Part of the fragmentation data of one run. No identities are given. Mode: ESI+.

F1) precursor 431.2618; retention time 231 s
431.2615 = 999; 429.2827 = 105; 415.2706 = 25; 287.1452 = 7; 279.1195 = 5; 137.0458 = 73; 133.0649 = 50

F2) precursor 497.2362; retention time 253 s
497.2371 = 999; 495.2572 = 938; 437.2150 = 182; 436.2363 = 44; 435.2355 = 132; 375.2149 = 60; 175.1500 = 70; 133.1020 = 47; 119.0854 = 78; 93.0696 = 46

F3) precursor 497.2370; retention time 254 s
497.2379 = 901; 495.2570 = 999; 437.2143 = 141; 435.2342 = 200; 377.1985 = 62; 375.2224 = 67; 315.1916 = 48; 175.1501 = 79; 133.1017 = 56; 119.0835 = 60

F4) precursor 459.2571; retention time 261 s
459.2549 = 999; 457.3698 = 62; 440.3147 = 46; 439.3516 = 53; 323.2147 = 38; 219.1740 = 49; 203.1786 = 45; 161.1328 = 81; 159.1149 = 45; 93.0668 = 68

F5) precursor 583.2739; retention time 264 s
583.2751 = 999; 581.2927 = 974; 523.2549 = 74; 521.2716 = 103; 461.2529 = 49; 401.2315 = 65; 201.1648 = 73; 171.1384 = 229; 145.0999 = 91; 87.0434 = 87

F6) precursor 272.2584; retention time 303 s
272.2596 = 999; 255.2326 = 53; 254.2503 = 79; 231.2545 = 34; 230.2486 = 529; 212.2390 = 123; 151.1488 = 28; 97.0998 = 21; 95.0845 = 81; 81.0692 = 23

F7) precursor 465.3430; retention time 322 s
463.7844 = 40; 463.2999 = 135; 228.2033 = 147; 227.2012 = 999; 133.0863 = 62; 121.0641 = 42; 89.0592 = 68; 85.1015 = 37

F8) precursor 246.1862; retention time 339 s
246.1853 = 999; 232.1590 = 19; 231.1597 = 236; 230.1550 = 327; 227.1811 = 22; 216.1343 = 21; 214.1208 = 64; 194.1044 = 28; 148.1108 = 19; 124.0858 = 46

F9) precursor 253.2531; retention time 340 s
253.2540 = 867; 235.2411 = 130; 142.1302 = 145; 141.1271 = 999; 137.1324 = 81; 123.1162 = 305; 109.1011 = 121; 97.1004 = 137; 95.0856 = 234; 81.0682 = 193

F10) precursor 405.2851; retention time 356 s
228.2033 = 153; 227.2007 = 999; 151.0749 = 100; 95.0854 = 31; 81.0692 = 25

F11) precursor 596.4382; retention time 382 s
596.4371 = 135; 593.3333 = 44; 303.2192 = 27; 269.2483 = 51; 255.2295 = 76; 199.1686 = 43; 172.1411 = 80; 171.1385 = 999; 143.1060 = 51; 133.0862 = 24

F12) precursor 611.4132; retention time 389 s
611.4130 = 999; 609.3617 = 444; 608.3799 = 25; 549.3407 = 39; 489.3212 = 24; 429.2979 = 40; 313.2891 = 17; 255.2345 = 34; 109.1017 = 17; 95.0848 = 28

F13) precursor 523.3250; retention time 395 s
523.3265 = 497; 521.3459 = 56; 463.3024 = 44; 283.2629 = 22; 256.2350 = 180; 255.2315 = 999; 121.1025 = 29; 95.0849 = 39; 89.0588 = 22

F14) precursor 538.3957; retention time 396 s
538.3969 = 98; 536.3268 = 46; 535.3214 = 105; 299.3044 = 42; 283.2636 = 120; 282.2812 = 105; 256.2361 = 117; 255.2310 = 999; 142.0255 = 54; 133.0862 = 88

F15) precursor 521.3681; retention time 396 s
519.3301 = 29; 307.2635 = 30; 283.2625 = 43; 256.2357 = 215; 255.2329 = 999; 121.1001 = 34; 95.0841 = 30; 89.0593 = 33; 87.0433 = 28; 81.0683 = 64

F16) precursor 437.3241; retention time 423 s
437.3231 = 999; 377.2617 = 17; 294.2819 = 39; 175.0859 = 31; 157.0749 = 21; 130.0658 = 22; 118.0644 = 25; 98.9839 = 226; 95.0846 = 15; 93.0686 = 12

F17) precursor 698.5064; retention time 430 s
698.5060 = 364; 695.4331 = 28; 653.4865 = 29; 309.2765 = 42; 284.2679 = 159; 283.2632 = 999; 177.1127 = 26; 133.0857 = 41; 95.0838 = 32; 89.0586 = 51

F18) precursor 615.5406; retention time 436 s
615.5392 = 999; 613.5602 = 182; 315.3734 = 54; 311.3596 = 63; 227.2464 = 20; 133.1139 = 26; 121.1254 = 26; 107.1085 = 27; 89.0790 = 20; 81.0877 = 21

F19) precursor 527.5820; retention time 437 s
527.5822 = 999; 525.6002 = 17; 142.0855 = 8; 133.1434 = 10; 89.0968 = 9

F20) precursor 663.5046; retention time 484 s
255.2324 = 49; 228.2044 = 124; 227.2007 = 999; 200.1727 = 103; 199.1692 = 957; 171.1376 = 45

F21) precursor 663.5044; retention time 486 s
660.4725 = 30; 256.2350 = 145; 255.2319 = 999; 228.2036 = 47; 227.2005 = 331; 200.1727 = 33; 199.1689 = 297; 172.1410 = 97; 171.1377 = 951

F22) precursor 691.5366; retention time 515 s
284.2663 = 36; 283.2636 = 227; 256.2353 = 23; 255.2330 = 122; 228.2041 = 141; 227.2009 = 999; 199.1694 = 120; 172.1407 = 21; 171.1380 = 219

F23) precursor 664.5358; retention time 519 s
664.5341 = 240; 284.2667 = 84; 283.2632 = 411; 278.2845 = 33; 255.2328 = 108; 228.2042 = 121; 227.2011 = 999; 199.1696 = 68; 172.1391 = 45; 171.1378 = 387

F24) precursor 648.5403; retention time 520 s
648.5413 = 406; 284.2660 = 35; 283.2630 = 184; 255.2319 = 61; 228.2039 = 138; 227.2008 = 999; 199.1688 = 67; 172.1391 = 27; 171.1375 = 200; 117.0907 = 42

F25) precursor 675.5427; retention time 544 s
283.2634 = 20; 256.2353 = 155; 255.2323 = 999; 228.2047 = 118; 227.2006 = 955; 199.1699 = 28

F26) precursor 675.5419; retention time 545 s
283.2630 = 73; 256.2354 = 175; 255.2319 = 979; 228.2041 = 139; 227.2010 = 999; 199.1698 = 67

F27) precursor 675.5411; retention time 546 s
284.2657 = 30; 283.2627 = 202; 256.2349 = 140; 255.2320 = 976; 228.2029 = 112; 227.2009 = 999; 200.1714 = 22; 199.1697 = 191

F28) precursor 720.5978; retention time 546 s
720.5979 = 835; 312.3030 = 40; 311.2936 = 322; 283.2652 = 117; 256.2361 = 138; 255.2318 = 880; 228.2043 = 103; 227.2008 = 999; 199.1693 = 116; 171.1377 = 306

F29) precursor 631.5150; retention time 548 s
283.2612 = 21; 256.2360 = 161; 255.2321 = 999; 228.2036 = 143; 227.2005 = 961; 199.1690 = 33

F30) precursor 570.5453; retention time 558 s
570.5474 = 711; 553.5421 = 294; 552.5351 = 999; 535.5324 = 59; 534.5257 = 114; 285.3007 = 54; 284.2964 = 208; 280.2996 = 54; 266.2853 = 147; 95.0859 = 73

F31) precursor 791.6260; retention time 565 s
312.2993 = 61; 311.2943 = 147; 284.2675 = 178; 283.2637 = 999; 256.2360 = 142; 255.2324 = 752; 228.2040 = 133; 227.2003 = 891

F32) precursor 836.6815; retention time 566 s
836.6829 = 999; 834.7250 = 40; 833.7248 = 75; 832.7273 = 99; 311.2936 = 33; 309.2794 = 39; 284.2635 = 38; 283.2629 = 165; 255.2321 = 100; 227.2008 = 216

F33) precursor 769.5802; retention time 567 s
769.5806 = 999; 767.6406 = 25; 766.6282 = 9; 765.6259 = 8; 541.3707 = 7; 284.2684 = 13; 283.2620 = 8; 256.2354 = 11; 255.2323 = 15; 227.2008 = 10

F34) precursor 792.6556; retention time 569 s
792.6553 = 999; 790.6473 = 21; 312.2980 = 30; 309.2780 = 35; 284.2644 = 47; 283.2637 = 225; 256.2354 = 19; 255.2326 = 143; 228.2025 = 41; 227.2015 = 264

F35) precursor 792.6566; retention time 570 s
792.6595 = 999; 790.6379 = 109; 312.3014 = 39; 311.2950 = 31; 310.2850 = 46; 309.2796 = 194; 283.2635 = 205; 255.2340 = 124; 228.2021 = 75; 227.2004 = 403

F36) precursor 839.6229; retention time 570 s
839.6249 = 999; 837.6809 = 82; 836.6806 = 143; 836.5710 = 12; 835.6647 = 48; 309.2820 = 33; 283.2633 = 25; 255.2314 = 19; 228.2048 = 36; 227.1991 = 69

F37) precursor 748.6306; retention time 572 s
748.6313 = 999; 746.4839 = 18; 309.2794 = 35; 284.2685 = 29; 283.2637 = 179; 256.2353 = 35; 255.2330 = 142; 228.2059 = 19; 227.2006 = 253; 199.1737 = 27

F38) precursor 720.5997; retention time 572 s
720.5993 = 373; 525.3714 = 29; 311.2941 = 58; 285.2751 = 29; 284.2667 = 204; 283.2635 = 914; 256.2361 = 123; 255.2324 = 537; 228.2053 = 119; 227.2009 = 999

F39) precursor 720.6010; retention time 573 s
720.5997 = 410; 717.4891 = 35; 311.2943 = 146; 284.2672 = 189; 283.2646 = 951; 256.2361 = 60; 255.2315 = 365; 228.2043 = 164; 227.2007 = 999; 199.1742 = 51

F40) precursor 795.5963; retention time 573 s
795.5966 = 999; 793.6618 = 91; 793.4925 = 37; 792.6641 = 115; 310.2856 = 29; 309.2780 = 29; 284.2735 = 18; 283.2654 = 24; 255.2315 = 23; 227.1981 = 38

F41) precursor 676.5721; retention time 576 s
676.5659 = 258; 674.6837 = 41; 311.2974 = 61; 284.2653 = 182; 283.2631 = 991; 256.2348 = 152; 255.2325 = 657; 228.2054 = 152; 227.2009 = 999; 199.1665 = 37

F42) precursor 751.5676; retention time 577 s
751.5664 = 999; 749.6319 = 54; 749.5096 = 57; 748.6244 = 76; 748.5070 = 26; 324.2381 = 19; 229.2034 = 26; 227.1985 = 39; 217.0409 = 20; 137.0483 = 20

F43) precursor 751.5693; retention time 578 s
751.5662 = 999; 749.6076 = 37; 748.6924 = 25; 748.6287 = 96; 748.5162 = 32; 747.6522 = 25; 747.5385 = 43; 687.6141 = 27; 676.5437 = 30; 459.2201 = 30

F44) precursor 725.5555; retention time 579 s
725.5533 = 999; 723.5994 = 129; 723.4618 = 10; 721.5749 = 15; 409.1555 = 12; 311.2974 = 17; 241.1203 = 12; 227.1946 = 23; 193.1920 = 12; 128.1062 = 10

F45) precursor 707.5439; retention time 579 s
707.5427 = 999; 705.8298 = 25; 705.6423 = 21; 704.6143 = 62; 704.5496 = 24; 508.3474 = 20; 503.9287 = 20; 279.2751 = 20; 265.2559 = 23; 254.2542 = 23

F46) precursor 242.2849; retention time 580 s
242.2832 = 999; 131.8559 = 197

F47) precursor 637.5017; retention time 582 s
637.5001 = 999; 635.6437 = 31; 634.5098 = 44; 469.1375 = 36; 336.3042 = 44; 334.2797 = 29; 311.2962 = 30; 259.0456 = 26; 131.0735 = 29; 86.0937 = 33

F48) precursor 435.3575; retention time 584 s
433.3852 = 22; 418.4001 = 37; 351.3663 = 26; 134.0870 = 32; 116.9945 = 111; 98.9845 = 999

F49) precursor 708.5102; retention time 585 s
708.5131 = 162; 664.4611 = 367; 663.4537 = 999; 608.3961 = 146; 607.3856 = 172; 552.3270 = 100; 496.2709 = 220; 495.2692 = 486; 439.2054 = 253; 327.0806 = 211

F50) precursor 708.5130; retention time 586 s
664.4554 = 284; 663.4542 = 999; 607.3883 = 168; 551.3398 = 169; 496.2703 = 144; 495.2692 = 759; 439.2010 = 386; 327.0808 = 326; 251.0493 = 212; 147.1160 = 179

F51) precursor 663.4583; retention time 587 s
663.4520 = 999; 607.3875 = 456; 551.3357 = 267; 496.2768 = 251; 495.2716 = 710; 440.2047 = 289; 439.2042 = 797; 383.1401 = 469; 327.0787 = 494; 251.0484 = 359

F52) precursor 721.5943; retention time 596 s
721.5975 = 999; 719.5887 = 49; 719.4737 = 16; 718.4134 = 17; 536.4008 = 17; 311.2950 = 30; 284.2717 = 14; 283.2616 = 23; 95.0847 = 15; 87.0446 = 15

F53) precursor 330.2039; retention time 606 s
308.9059 = 178; 238.8985 = 184; 230.8707 = 149; 220.9162 = 138; 207.1248 = 999; 200.9540 = 132; 165.1084 = 261; 148.0875 = 256; 146.9745 = 164; 124.0861 = 264

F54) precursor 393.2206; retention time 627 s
365.1996 = 286; 348.8727 = 171; 348.1926 = 248; 347.1854 = 999; 330.1864 = 173; 329.1783 = 258; 327.1603 = 361; 307.1404 = 177; 193.0648 = 203; 149.0229 = 181

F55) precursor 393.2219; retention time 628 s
370.2056 = 186; 347.1864 = 999; 330.8354 = 92; 329.1550 = 134; 327.1613 = 390; 270.0614 = 92; 228.8880 = 128; 181.8896 = 92; 179.0509 = 105; 149.0233 = 116

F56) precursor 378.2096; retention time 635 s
356.1925 = 308; 355.1918 = 999; 353.1731 = 215; 351.1872 = 182; 335.1629 = 502; 333.1738 = 350; 332.8635 = 296; 326.8141 = 161; 271.0967 = 206; 167.0132 = 182

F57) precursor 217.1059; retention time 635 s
217.1030 = 999; 213.8838 = 109; 194.9948 = 86; 173.0829 = 95; 168.9977 = 95; 152.9420 = 109; 131.9760 = 95; 113.9645 = 89; 85.0643 = 109; 84.9606 = 118

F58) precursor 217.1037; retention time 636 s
217.1033 = 999; 199.8698 = 76; 194.9945 = 117; 165.9753 = 76; 153.9411 = 94; 150.9857 = 86; 146.0288 = 74; 142.9725 = 80; 131.9721 = 187; 109.1080 = 92

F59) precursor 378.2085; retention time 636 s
375.2172 = 228; 356.2004 = 231; 355.1920 = 999; 353.1916 = 260; 335.1663 = 824; 333.1737 = 369; 332.8232 = 201; 315.1590 = 241; 190.8743 = 198; 156.0174 = 218

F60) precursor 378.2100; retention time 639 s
355.1910 = 999; 354.8854 = 251; 337.1870 = 209; 335.1619 = 443; 333.1678 = 358; 332.8670 = 276; 330.8314 = 269; 314.8555 = 429; 291.1252 = 255; 160.9153 = 198

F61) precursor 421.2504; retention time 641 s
382.3130 = 224; 376.2231 = 176; 375.2198 = 999; 373.8494 = 244; 357.2074 = 200; 355.1929 = 440; 353.1733 = 228; 333.1562 = 252; 292.8693 = 216; 115.0868 = 172

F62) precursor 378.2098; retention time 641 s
356.1897 = 340; 355.1911 = 999; 351.1708 = 242; 344.8788 = 120; 337.1805 = 227; 335.1704 = 272; 333.1693 = 242; 314.1517 = 120; 257.0781 = 116; 168.9277 = 113

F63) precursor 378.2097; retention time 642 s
356.2036 = 224; 355.1944 = 999; 353.1797 = 280; 335.1677 = 290; 333.1482 = 185; 283.1111 = 217; 239.0553 = 227; 169.0253 = 182; 165.0022 = 234; 150.9903 = 220

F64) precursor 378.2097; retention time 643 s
357.2073 = 213; 356.2030 = 227; 355.1922 = 999; 337.8656 = 162; 336.1726 = 157; 335.1705 = 327; 331.2153 = 157; 314.1334 = 182; 311.1321 = 151; 288.8759 = 215

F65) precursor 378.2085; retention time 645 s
373.7923 = 140; 356.1958 = 313; 355.1934 = 999; 353.1924 = 419; 335.1649 = 327; 334.8560 = 173; 332.8620 = 151; 331.1660 = 135; 307.8472 = 154; 140.9959 = 149

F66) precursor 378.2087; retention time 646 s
356.1884 = 151; 355.1943 = 999; 353.1813 = 246; 337.1903 = 177; 336.1703 = 180; 335.1568 = 144; 333.1749 = 326; 314.8580 = 234; 227.0293 = 182; 212.8922 = 142

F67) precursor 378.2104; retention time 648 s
357.2078 = 190; 356.1987 = 254; 355.1937 = 999; 351.8189 = 167; 351.1775 = 164; 337.1858 = 252; 335.1643 = 506; 333.1740 = 234; 332.8692 = 205; 151.0190 = 151

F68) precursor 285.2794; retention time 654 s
285.2818 = 999; 280.8929 = 157; 262.9974 = 219; 221.0395 = 131; 201.1866 = 131; 155.0129 = 134; 127.1451 = 140; 109.1024 = 147; 95.0820 = 140; 84.0946 = 134

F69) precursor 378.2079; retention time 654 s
356.1910 = 229; 355.1921 = 999; 353.8460 = 208; 353.1921 = 190; 336.1687 = 247; 335.1669 = 427; 333.1769 = 190; 227.2027 = 178; 226.8930 = 144; 149.9869 = 150

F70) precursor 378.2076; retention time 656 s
356.2006 = 293; 355.1944 = 999; 353.1813 = 199; 337.1986 = 154; 335.1649 = 300; 334.9025 = 161; 333.1538 = 154; 309.0379 = 189; 174.9898 = 246; 141.0014 = 189

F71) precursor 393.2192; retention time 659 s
365.1883 = 428; 347.1880 = 999; 338.8344 = 250; 328.1611 = 334; 327.1516 = 339; 255.0843 = 259; 241.0545 = 268; 151.0204 = 308; 149.0261 = 294; 111.1168 = 236

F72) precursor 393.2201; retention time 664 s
365.1982 = 355; 360.2741 = 163; 347.1880 = 999; 345.1952 = 186; 330.1859 = 155; 329.1804 = 298; 325.1476 = 292; 303.1902 = 166; 149.0231 = 240; 116.9718 = 203

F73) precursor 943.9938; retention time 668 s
943.9833 = 999; 905.6412 = 130; 826.9110 = 100; 770.3970 = 133; 743.7614 = 106; 633.4326 = 118; 569.1612 = 106; 462.9727 = 106; 461.1587 = 130; 91.0382 = 97

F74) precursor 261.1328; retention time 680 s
255.9164 = 394; 243.1585 = 736; 236.9606 = 736; 220.9128 = 999; 209.0399 = 763; 197.1339 = 947; 174.9720 = 841; 96.0889 = 657

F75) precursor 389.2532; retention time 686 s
389.2506 = 999; 387.2360 = 190; 387.1959 = 121; 361.0504 = 91; 274.0507 = 77; 246.8600 = 89; 202.1071 = 79; 192.8697 = 93; 182.0013 = 97; 149.0212 = 91

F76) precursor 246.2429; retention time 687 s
246.2435 = 999; 227.1842 = 54; 211.1282 = 40; 182.0174 = 36; 176.9616 = 51; 160.9726 = 48; 124.0838 = 112; 120.9081 = 37; 89.9657 = 34; 88.0779 = 84

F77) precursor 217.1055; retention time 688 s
217.1050 = 999; 194.9424 = 119; 188.9833 = 131; 179.1140 = 198; 174.9587 = 159; 166.9434 = 95; 165.9910 = 95; 151.9429 = 139; 117.0757 = 166; 83.0854 = 174

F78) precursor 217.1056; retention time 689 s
217.1046 = 999; 183.0191 = 102; 156.1723 = 93; 139.1523 = 158; 135.9294 = 121; 134.9307 = 198; 134.8831 = 93; 113.9643 = 124; 92.8996 = 87; 83.0844 = 108

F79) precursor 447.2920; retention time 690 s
447.2937 = 999; 445.2728 = 169; 391.9766 = 40; 305.1170 = 42; 286.1731 = 46; 216.0586 = 42; 167.0643 = 39; 161.1330 = 47; 121.0996 = 39; 109.1005 = 40

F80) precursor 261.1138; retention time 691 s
219.9357 = 777; 207.9149 = 444; 201.9428 = 472; 200.1114 = 805; 172.0737 = 583; 166.9826 = 999; 161.1344 = 666; 142.0908 = 638; 121.0494 = 749

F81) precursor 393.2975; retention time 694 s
393.2994 = 999; 391.2649 = 91; 350.1469 = 88; 347.1792 = 105; 227.0331 = 80; 214.1371 = 97; 202.0999 = 99; 149.0241 = 108; 149.0069 = 83; 140.9977 = 80

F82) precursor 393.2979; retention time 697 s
393.2995 = 999; 333.1641 = 80; 327.1721 = 81; 273.1417 = 72; 251.0244 = 64; 167.0394 = 60; 151.0941 = 97; 150.0253 = 59; 149.0228 = 189; 141.1690 = 81

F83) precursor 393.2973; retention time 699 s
393.2981 = 999; 391.2807 = 102; 391.2393 = 171; 391.2059 = 122; 318.9948 = 107; 208.1103 = 107; 189.1250 = 109; 175.0933 = 109; 149.0244 = 385; 124.1245 = 107

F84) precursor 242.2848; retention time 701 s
205.1910 = 611; 196.9672 = 916; 174.1019 = 388; 161.9842 = 888; 159.9667 = 888; 131.0835 = 805; 121.0994 = 999; 86.1041 = 888

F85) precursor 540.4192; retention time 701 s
538.5319 = 367; 422.8638 = 93; 415.0340 = 122; 398.3860 = 148; 342.0482 = 119; 303.0174 = 93; 194.1091 = 86; 149.1339 = 172; 142.0276 = 999; 108.0933 = 86

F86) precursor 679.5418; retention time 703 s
679.5373 = 68; 664.6306 = 74; 539.5222 = 441; 538.5191 = 999; 537.4917 = 397; 520.5149 = 127; 326.3067 = 140; 266.2854 = 124; 83.0866 = 72; 81.0705 = 59

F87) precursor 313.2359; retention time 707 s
313.2337 = 999; 295.2291 = 119; 193.9962 = 62; 173.1306 = 81; 149.9395 = 68; 146.9947 = 77; 145.1045 = 125; 139.1110 = 62; 137.0935 = 62; 131.0833 = 101

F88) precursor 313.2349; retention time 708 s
313.2360 = 999; 311.3101 = 76; 311.2838 = 111; 311.2083 = 90; 295.2286 = 55; 279.2328 = 59; 275.2006 = 107; 269.2973 = 83; 209.1107 = 93; 143.0910 = 145

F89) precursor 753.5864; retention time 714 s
753.5856 = 999; 751.6207 = 30; 749.6213 = 19; 694.5728 = 20; 341.3000 = 21; 242.2826 = 26; 227.2012 = 36; 159.1190 = 23; 153.0319 = 21; 117.0900 = 19

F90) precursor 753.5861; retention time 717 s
753.5880 = 999; 751.6018 = 18; 751.4899 = 13; 750.6380 = 9; 694.5830 = 13; 321.2522 = 11; 267.2439 = 9; 255.2136 = 12; 227.2024 = 15; 184.0769 = 14

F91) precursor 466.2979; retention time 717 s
466.3036 = 999; 299.2699 = 219; 225.0435 = 226; 224.0771 = 140; 223.0525 = 121; 208.0703 = 153; 175.1458 = 153; 161.1409 = 123; 126.0206 = 608; 98.9842 = 352

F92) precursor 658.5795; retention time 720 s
658.5729 = 999; 656.6456 = 107; 656.5673 = 347; 655.5198 = 105; 638.5529 = 212; 380.3306 = 109; 338.3015 = 123; 263.2314 = 101; 239.2159 = 111; 103.0586 = 129

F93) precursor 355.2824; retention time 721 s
355.2800 = 999; 267.9644 = 71; 255.1971 = 81; 240.1430 = 76; 191.1115 = 78; 175.0365 = 97; 159.1187 = 85; 127.1486 = 99; 117.0853 = 78; 110.1098 = 81

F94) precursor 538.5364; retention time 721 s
538.5352 = 999; 397.3850 = 39; 356.3326 = 74; 342.3135 = 85; 299.3046 = 90; 283.2827 = 53; 282.2805 = 289; 161.1170 = 45; 160.1137 = 73; 142.0246 = 99

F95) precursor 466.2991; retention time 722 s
466.3025 = 999; 325.2721 = 124; 323.2786 = 140; 316.1602 = 132; 227.1754 = 116; 219.1335 = 118; 135.1143 = 116; 126.0224 = 228; 121.1014 = 187; 98.9839 = 206

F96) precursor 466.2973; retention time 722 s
466.3005 = 999; 341.2842 = 319; 323.2738 = 109; 299.0829 = 107; 188.0897 = 152; 159.1216 = 121; 132.0315 = 167; 126.0218 = 314; 98.9845 = 147; 79.0549 = 154

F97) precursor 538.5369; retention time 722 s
538.5377 = 999; 343.3143 = 87; 342.3203 = 165; 299.3069 = 159; 283.2827 = 104; 282.2817 = 374; 281.2963 = 90; 254.2509 = 96; 160.1115 = 125; 142.0269 = 160

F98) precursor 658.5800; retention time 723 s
658.5759 = 999; 656.5784 = 197; 640.5659 = 136; 312.3036 = 116; 284.2724 = 97; 267.1249 = 104; 181.1045 = 121; 145.1000 = 109; 102.0555 = 134; 81.0688 = 206

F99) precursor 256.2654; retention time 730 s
256.2625 = 999; 251.9166 = 57; 239.1502 = 61; 210.8841 = 46; 203.8840 = 65; 201.1312 = 47; 187.1738 = 46; 135.9664 = 59; 130.1226 = 104; 114.0886 = 53

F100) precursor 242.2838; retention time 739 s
242.2856 = 999; 236.8783 = 44; 224.1290 = 54; 205.1236 = 62; 159.0006 = 66; 99.1142 = 81; 97.0645 = 89

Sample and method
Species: Homo sapiens
MS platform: maXis
Material: feces (swab extract)
Extract: 90% ethanol
Method: RP C18 LC-MS/MS positive, maXis qTOF
Study: AMG 500 antibiotics 09222016
Tags: Fecal, American Gut, antibiotic
Repository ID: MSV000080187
